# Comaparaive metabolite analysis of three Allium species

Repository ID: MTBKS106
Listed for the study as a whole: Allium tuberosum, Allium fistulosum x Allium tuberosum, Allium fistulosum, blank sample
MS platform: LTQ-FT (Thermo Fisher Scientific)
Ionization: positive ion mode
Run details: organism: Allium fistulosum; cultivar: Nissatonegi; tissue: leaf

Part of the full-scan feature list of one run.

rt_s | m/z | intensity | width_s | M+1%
1391 | 198.185 | 1.8e4 | 56 | -
1393 | 221.067 | 7.5e4 | 12 | -
1393 | 503.084 | 6.7e4 | 21 | -
1393 | 203.056 | 3.7e4 | 13 | -
1393 | 362.018 | 2.4e4 | 13 | -
1393 | 991.289 | 2.2e4 | 11 | -
1393 | 992.174 | 1.4e4 | 11 | -
1395 | 221.066 | 7.7e4 | 15 | -
1395 | 440.026 | 1.7e4 | 9 | -
1397 | 1495.643 | 2.0e4 | 16 | -
1399 | 282.101 | 2.7e4 | 36 | -
1399 | 376.028 | 2.0e4 | 30 | -
1399 | 502.063 | 1.3e4 | 9 | -
1400 | 634.141 | 8.0e4 | 8 | -
1400 | 810.433 | 4.8e4 | 64 | 37
1400 | 610.294 | 2.6e4 | 91 | -
1400 | 257.524 | 2.5e4 | 8 | -
1400 | 337.044 | 2.1e4 | 6 | -
1400 | 431.986 | 1.4e4 | 10 | -
1402 | 945.314 | 5.5e4 | 10 | 48
1402 | 477.992 | 5.1e4 | 10 | -
1402 | 556.000 | 5.1e4 | 10 | -
1402 | 382.099 | 2.8e4 | 6 | -
1402 | 978.433 | 2.6e4 | 8 | -
1402 | 190.071 | 1.8e4 | 68 | -
1404 | 504.096 | 9.1e4 | 10 | -
1404 | 306.999 | 5.4e4 | 99 | -
1404 | 506.092 | 2.5e4 | 6 | -
1404 | 339.057 | 2.3e4 | 12 | -
1405 | 241.074 | 5.7e4 | 7 | -
1405 | 428.041 | 1.4e4 | 49 | -
1407 | 208.082 | 2.0e4 | 48 | -
1409 | 771.177 | 2.5e4 | 8 | -
1411 | 388.233 | 7.2e4 | 8 | -
1411 | 390.249 | 5.7e4 | 8 | -
1411 | 626.244 | 3.3e4 | 12 | -
1411 | 381.035 | 3.1e4 | 17 | -
1411 | 1103.705 | 2.4e4 | 18 | -
1411 | 1197.595 | 1.8e4 | 18 | -
1411 | 387.015 | 1.8e4 | 46 | -
